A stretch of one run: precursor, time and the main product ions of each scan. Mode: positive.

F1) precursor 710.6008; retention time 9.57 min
115.1129 <4>, 173.1553 <7>, 365.1357 <100>, 366.1379 <40>, 367.1400 <6>, 685.0175 <4>, 694.6655 <5>, 699.0369 <5>,
699.5357 <6>, 706.4826 <4>, 706.9727 <23>, 707.4792 <12>, 707.5471 <78>, 707.9730 <9>, 708.0474 <88>, 708.4796 <5>,
708.5480 <49>, 709.0449 <18>

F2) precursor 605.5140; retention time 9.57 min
115.1096 <73>, 117.0926 <67>, 243.1724 <38>, 261.1106 <46>, 356.7814 <47>, 365.1350 <92>, 367.1407 <33>, 485.3406 <34>,
598.1296 <47>, 598.4548 <49>, 598.7925 <54>, 599.7719 <55>, 600.1075 <70>, 600.4366 <44>, 601.1070 <38>, 601.7582 <36>,
603.8010 <74>, 605.5102 <100>

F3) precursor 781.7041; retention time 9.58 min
107.9636 <21>, 227.1997 <24>, 231.1989 <22>, 233.1697 <28>, 283.2626 <39>, 285.2758 <27>, 298.7390 <23>, 327.7653 <23>,
371.2470 <21>, 525.3792 <23>, 698.4850 <100>, 698.9851 <71>, 699.4908 <52>, 699.9791 <21>, 774.9080 <25>, 777.6641 <22>,
777.9193 <27>, 778.6516 <27>

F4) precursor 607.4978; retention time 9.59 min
115.1109 <16>, 233.1799 <25>, 243.1750 <17>, 250.2525 <18>, 277.1806 <16>, 330.2370 <18>, 337.1050 <19>, 356.7763 <16>,
365.1337 <20>, 590.5502 <30>, 597.9592 <21>, 598.4576 <18>, 600.1065 <49>, 600.4500 <33>, 604.1226 <21>, 605.4479 <92>,
605.4944 <31>, 605.7807 <100>

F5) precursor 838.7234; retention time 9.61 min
115.1128 <86>, 117.0916 <100>, 135.0995 <48>, 159.1391 <54>, 163.1443 <50>, 173.1485 <81>, 175.1315 <81>, 227.1953 <63>,
309.2834 <71>, 362.2807 <56>, 429.2883 <54>, 697.4893 <50>, 699.4966 <75>, 737.5017 <69>, 750.5224 <58>, 835.6282 <56>,
835.7005 <69>, 836.7144 <65>

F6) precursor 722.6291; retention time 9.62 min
115.1089 <47>, 269.2480 <47>, 283.2623 <47>, 307.2726 <38>, 309.2752 <44>, 322.9029 <40>, 350.2128 <36>, 365.1383 <51>,
381.1114 <100>, 714.5397 <64>, 716.5228 <51>, 719.5002 <38>, 719.5492 <65>, 719.6235 <57>, 719.9997 <40>, 720.2098 <47>,
720.5449 <42>, 720.8759 <43>

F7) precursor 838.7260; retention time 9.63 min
115.1112 <47>, 117.0909 <77>, 173.1513 <100>, 174.1551 <39>, 175.1336 <32>, 227.2007 <65>, 231.1911 <37>, 232.1958 <29>,
233.1708 <53>, 269.2414 <34>, 289.2387 <25>, 615.4933 <22>, 698.9921 <29>, 746.3395 <23>, 831.2741 <22>, 836.6285 <28>,
836.6978 <36>, 836.9512 <22>

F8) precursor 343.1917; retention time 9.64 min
82.0056 <3>, 105.0326 <25>, 105.0705 <4>, 107.9636 <5>, 133.0826 <4>, 135.1156 <4>, 149.0580 <3>, 149.0996 <4>,
163.0750 <100>, 164.0784 <11>, 165.0773 <4>, 177.0899 <3>, 207.1372 <3>, 227.1658 <4>, 261.1030 <8>, 327.0710 <3>,
340.3561 <3>, 341.2590 <3>

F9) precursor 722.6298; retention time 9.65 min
115.1111 <87>, 119.0869 <26>, 173.1520 <100>, 174.1584 <26>, 231.1942 <49>, 281.2490 <27>, 283.2642 <33>, 307.2610 <26>,
309.2629 <25>, 365.1357 <32>, 381.1179 <53>, 714.0180 <28>, 714.5330 <34>, 719.4944 <30>, 719.8770 <61>, 720.2043 <68>,
720.5481 <87>, 720.6345 <32>

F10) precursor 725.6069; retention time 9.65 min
115.1101 <9>, 117.0896 <19>, 173.1525 <16>, 233.1735 <11>, 381.1109 <12>, 714.0425 <9>, 714.5359 <8>, 716.5074 <8>,
717.5312 <7>, 721.8627 <7>, 722.2072 <9>, 722.5521 <74>, 722.8600 <7>, 723.0533 <100>, 723.3314 <8>, 723.5562 <65>,
723.8453 <7>, 724.0552 <16>

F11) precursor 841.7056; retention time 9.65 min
115.1109 <19>, 117.0901 <10>, 173.1525 <13>, 174.1532 <10>, 175.1326 <6>, 227.1978 <14>, 231.1944 <8>, 233.1736 <7>,
313.1948 <6>, 368.2689 <5>, 588.4785 <8>, 680.4555 <6>, 698.9755 <6>, 737.5065 <6>, 838.6365 <76>, 839.1359 <100>,
839.6385 <58>, 840.1396 <22>

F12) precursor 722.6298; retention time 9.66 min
115.0750 <39>, 115.1113 <61>, 117.0912 <58>, 173.1536 <100>, 175.1323 <40>, 231.1959 <69>, 233.1754 <42>, 270.2189 <45>,
337.1087 <34>, 381.1100 <41>, 487.3368 <33>, 714.0370 <77>, 714.5380 <79>, 718.5594 <34>, 719.8827 <66>, 720.2170 <95>,
720.5397 <39>, 720.8826 <37>

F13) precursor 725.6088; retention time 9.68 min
115.1115 <5>, 117.0897 <6>, 173.1519 <7>, 175.1339 <3>, 231.1948 <5>, 233.1712 <6>, 289.2318 <3>, 298.7335 <3>,
371.2401 <3>, 714.0335 <7>, 714.5413 <7>, 715.0461 <3>, 721.8642 <3>, 722.5511 <100>, 723.0547 <93>, 723.5547 <52>,
723.8477 <5>, 724.0560 <17>

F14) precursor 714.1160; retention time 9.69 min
115.1102 <37>, 117.0889 <41>, 173.1525 <90>, 231.1930 <100>, 233.1730 <42>, 270.2220 <49>, 289.2407 <39>, 291.2120 <38>,
298.7439 <37>, 301.2128 <42>, 307.2590 <57>, 337.1009 <76>, 356.7781 <78>, 617.4274 <34>, 710.0388 <42>, 711.0104 <56>,
711.5782 <35>, 712.0696 <35>

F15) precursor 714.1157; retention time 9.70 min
115.1109 <27>, 173.1524 <75>, 174.1558 <29>, 175.1301 <21>, 231.1959 <100>, 241.1973 <22>, 269.7196 <24>, 272.1970 <37>,
289.2328 <39>, 298.7416 <69>, 299.2408 <45>, 301.2251 <33>, 307.2545 <23>, 337.1006 <23>, 359.2463 <30>, 711.5604 <35>,
712.0223 <28>, 712.5397 <40>

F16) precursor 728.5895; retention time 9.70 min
115.1118 <5>, 173.1532 <4>, 174.1543 <3>, 231.1932 <2>, 243.1731 <2>, 255.1570 <1>, 337.1011 <2>, 369.2638 <3>,
716.5210 <2>, 717.0142 <2>, 717.5192 <2>, 725.0295 <54>, 725.5314 <100>, 725.8455 <2>, 726.0316 <53>, 726.2618 <2>,
726.5353 <25>, 727.0345 <6>

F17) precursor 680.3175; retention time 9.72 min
175.1305 <2>, 231.1981 <4>, 233.1755 <5>, 269.7209 <3>, 272.1904 <3>, 299.2398 <3>, 301.2155 <3>, 337.1055 <39>,
338.1049 <9>, 339.1038 <3>, 342.9138 <2>, 348.2841 <3>, 365.1361 <100>, 365.2039 <2>, 366.1380 <22>, 367.1391 <3>,
495.2491 <3>, 663.4502 <3>

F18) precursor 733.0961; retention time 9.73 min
111.0846 <23>, 173.1523 <35>, 256.2578 <22>, 296.2665 <25>, 309.2722 <30>, 311.2964 <24>, 337.1042 <36>, 365.1376 <34>,
387.7964 <23>, 459.2712 <31>, 711.6636 <27>, 728.0397 <27>, 728.5203 <27>, 729.0164 <100>, 729.5045 <52>, 730.5247 <58>,
730.8925 <25>, 731.5436 <51>

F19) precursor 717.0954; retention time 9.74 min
115.1114 <39>, 117.0902 <30>, 173.1541 <72>, 175.1331 <25>, 231.1944 <35>, 233.1744 <25>, 269.7193 <12>, 272.1969 <13>,
289.2373 <22>, 291.2158 <15>, 298.7379 <14>, 299.2413 <11>, 327.7625 <30>, 330.7386 <13>, 356.7819 <17>, 714.0370 <100>,
714.5374 <98>, 715.0397 <52>

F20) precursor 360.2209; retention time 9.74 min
101.0080 <1>, 104.9482 <1>, 105.0328 <32>, 106.0375 <4>, 107.9663 <1>, 149.0655 <2>, 163.0748 <100>, 164.0798 <10>,
165.0874 <2>, 192.9433 <2>, 221.1115 <1>, 226.9469 <2>, 262.1215 <2>, 296.6805 <2>, 341.2251 <1>

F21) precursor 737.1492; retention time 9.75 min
115.1099 <23>, 117.0925 <16>, 173.1537 <22>, 338.2282 <13>, 389.2580 <10>, 396.9011 <13>, 579.1407 <10>, 608.7535 <11>,
728.5615 <14>, 733.0150 <31>, 733.3006 <10>, 733.5169 <51>, 734.0145 <67>, 734.5147 <39>, 735.0225 <18>, 735.4910 <100>,
735.5719 <23>, 735.6228 <18>

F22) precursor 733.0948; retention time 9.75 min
117.0891 <16>, 173.1520 <24>, 175.1339 <25>, 233.1752 <21>, 243.1205 <16>, 276.7306 <15>, 283.2606 <19>, 295.2626 <25>,
309.2815 <17>, 725.0007 <17>, 729.0119 <65>, 729.5126 <100>, 729.5945 <23>, 730.0184 <29>, 730.5192 <28>, 730.5630 <25>,
731.0266 <20>, 731.5716 <21>

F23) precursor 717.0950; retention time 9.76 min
115.1112 <27>, 116.1142 <14>, 117.0913 <32>, 173.1531 <100>, 175.1347 <24>, 231.1947 <44>, 233.1730 <31>, 269.7196 <13>,
272.1961 <15>, 289.2350 <14>, 290.2342 <14>, 298.7419 <13>, 327.7617 <27>, 347.2762 <13>, 714.0366 <95>, 714.5364 <87>,
715.0393 <50>, 715.5436 <30>

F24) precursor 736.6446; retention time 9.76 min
115.1098 <12>, 117.0923 <12>, 173.1526 <16>, 255.2337 <19>, 269.2452 <12>, 291.2197 <11>, 309.2766 <11>, 329.1811 <13>,
365.1352 <15>, 714.0488 <10>, 717.0139 <10>, 725.5046 <11>, 728.5536 <12>, 733.0152 <100>, 733.5173 <92>, 733.8820 <13>,
734.0205 <83>, 734.5214 <49>

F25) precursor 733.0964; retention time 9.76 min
115.1086 <57>, 116.1170 <15>, 117.0929 <31>, 173.1505 <34>, 218.1737 <13>, 283.2578 <23>, 284.2623 <18>, 309.2242 <13>,
337.1052 <18>, 459.1174 <14>, 482.1436 <13>, 575.4654 <17>, 728.5450 <18>, 729.0142 <73>, 729.5139 <100>, 730.0175 <38>,
730.5322 <18>, 731.5322 <32>

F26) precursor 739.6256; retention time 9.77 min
115.1132 <10>, 173.1513 <6>, 251.2220 <6>, 283.2631 <8>, 433.2958 <9>, 698.4875 <7>, 728.0474 <8>, 728.5607 <6>,
735.4880 <8>, 736.0019 <19>, 736.3453 <7>, 736.4968 <15>, 736.5654 <97>, 736.9976 <18>, 737.0645 <100>, 737.5669 <31>,
738.0029 <6>, 738.0726 <17>

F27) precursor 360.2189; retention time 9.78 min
96.9181 <1>, 105.0053 <1>, 105.0335 <29>, 106.0362 <6>, 107.0401 <1>, 158.8958 <1>, 158.9601 <2>, 163.0747 <100>,
164.0783 <11>, 165.0820 <4>, 221.1175 <2>, 260.1330 <1>, 358.1711 <1>, 358.2458 <1>

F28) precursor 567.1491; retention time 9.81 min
115.1134 <39>, 117.0897 <34>, 173.1546 <29>, 233.1763 <53>, 269.7184 <37>, 282.2791 <29>, 285.8603 <35>, 298.7366 <29>,
388.2819 <36>, 422.3452 <32>, 559.4276 <64>, 559.7653 <36>, 560.0922 <36>, 561.0780 <100>, 561.4090 <66>, 561.7595 <42>,
565.1037 <36>, 565.4311 <46>

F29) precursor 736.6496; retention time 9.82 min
115.1127 <29>, 117.0907 <23>, 164.1181 <11>, 173.1525 <13>, 185.1349 <13>, 231.1896 <14>, 255.2287 <21>, 283.2614 <13>,
284.2691 <14>, 674.5711 <12>, 676.4545 <14>, 733.0191 <79>, 733.5190 <100>, 734.0169 <51>, 734.5103 <46>, 734.9678 <13>,
735.0274 <31>, 735.1459 <11>

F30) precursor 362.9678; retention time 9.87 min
105.0355 <13>, 106.0359 <16>, 112.0907 <9>, 158.9642 <7>, 163.0752 <100>, 164.0800 <29>, 165.0788 <6>, 169.1899 <7>,
226.9502 <41>, 227.9570 <7>, 243.2355 <8>, 309.2387 <7>, 343.1514 <17>, 344.1565 <11>, 347.3174 <6>

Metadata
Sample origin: Homo sapiens
Instrument: maXis
Material: skin swab
Data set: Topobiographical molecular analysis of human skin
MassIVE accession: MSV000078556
